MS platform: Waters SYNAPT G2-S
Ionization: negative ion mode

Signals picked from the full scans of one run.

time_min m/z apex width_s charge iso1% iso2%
7.34 499.288 2.4e3 17 - - -
7.34 347.206 1.7e3 17 - - -
7.40 419.227 3.8e4 17 - - -
7.40 441.210 8.8e3 17 1 20 -
7.40 567.315 8.8e3 17 - - -
7.40 489.269 7.3e3 17 1 31 -
7.40 359.170 4.3e3 13 - - -
7.40 427.157 1.7e3 17 - - -
7.48 395.206 3.6e4 13 1 22 -
7.48 463.193 5.1e3 13 - - -
7.48 243.160 4.4e3 12 - - -
7.48 453.211 4.2e3 16 - - -
7.48 471.258 1.7e3 23 1 28 -
7.54 512.267 1.4e5 16 1 27 8
7.54 535.252 6.1e3 28 - - -
7.54 411.201 6.1e3 20 - - -
7.54 227.128 2.0e3 23 - - -
7.62 381.227 3.0e3 12 - - -
7.62 361.222 2.1e3 15 - - -
7.62 277.143 1.8e3 23 - - -
7.68 325.183 1.8e4 36 1 21 10
7.68 397.222 1.1e4 16 1 24 -
7.68 465.208 2.0e3 16 - - -
7.68 393.191 1.9e3 12 1 23 -
7.73 223.134 4.7e4 20 - - -
7.73 293.178 7.8e3 28 1 18 -
7.73 288.619 4.8e3 36 2 30 -
7.81 725.393 5.4e3 13 1 41 -
7.81 315.253 2.6e3 13 - - -
7.87 283.110 3.7e3 20 - - -
8.20 455.246 6.6e3 12 - - -
8.20 579.337 3.4e3 15 - - -
8.80 478.292 2.1e4 12 - - -
8.80 371.241 1.5e3 12 - - -
8.94 566.344 4.2e3 16 - - -
9.08 339.198 1.5e4 48 1 22 4
9.14 299.258 1.9e4 12 1 19 -
9.14 367.245 3.3e3 15 - - -
9.14 265.147 2.9e3 97 - - -
9.27 311.200 6.6e3 20 - - -
9.27 297.243 1.5e3 52 1 25 -
9.35 313.110 1.5e3 20 - - -
9.35 307.194 1.5e3 32 1 28 -
9.41 194.905 2.4e3 149 - - -
9.49 337.204 2.3e3 37 1 24 -
9.49 102.957 1.6e3 152 - - -
9.61 116.928 1.7e4 73 - - -
9.61 327.126 1.5e4 24 - - -
9.61 271.227 5.0e3 20 - - -
9.61 117.929 2.0e3 76 - - -
9.61 274.884 1.8e3 73 1 24 -
9.82 431.191 1.6e3 48 - - -
9.88 341.142 3.9e3 23 - - -
10.08 100.934 6.6e3 169 - - -
10.16 355.157 3.5e4 16 1 25 -
10.21 265.147 2.1e4 28 1 14 5
10.21 200.858 1.5e3 88 - - -
10.29 144.923 3.9e3 101 1 16 -
10.35 297.152 5.6e3 51 1 20 6
10.76 383.188 2.8e4 16 - - -
12.16 321.173 2.2e3 31 1 25 -
12.77 311.168 1.6e4 56 1 22 7
12.77 309.173 3.1e3 28 1 23 -
13.29 112.986 2.7e4 28 - - -
13.29 180.973 1.0e4 32 - - -
13.29 264.934 5.5e3 80 - - -
13.29 416.881 3.7e3 68 1 9 18
13.29 134.895 3.3e3 253 1 14 -
13.29 568.830 3.3e3 23 - - -
13.29 720.776 2.8e3 15 - - -
13.29 348.894 2.3e3 68 - - -
13.29 804.737 2.0e3 15 - - -
13.29 500.842 1.8e3 99 1 12 35
13.29 652.789 1.7e3 20 - - -
13.35 306.918 2.0e3 33 - - -
13.43 600.773 1.9e3 24 - - -
13.43 325.183 1.5e3 32 1 29 -
13.49 421.225 2.1e3 17 - - -
13.49 134.865 1.8e3 21 - - -
13.57 116.928 3.9e4 16 - - -
13.63 280.621 4.7e3 16 2 36 -
13.71 194.905 1.6e3 36 - - -
13.76 145.931 1.4e4 36 1 5 1
13.76 352.853 5.7e3 28 1 12 -
13.76 101.941 5.6e3 40 - - -
13.82 235.926 7.6e3 40 1 7 5
13.82 151.923 3.4e3 44 - - -
13.82 420.840 3.4e3 33 1 17 -
13.82 356.830 2.8e3 33 1 16 -
13.82 262.858 2.4e3 25 - - -
13.90 243.880 1.9e3 67 - - -
13.90 424.816 1.8e3 33 1 32 -
13.90 240.905 1.5e3 23 - - -
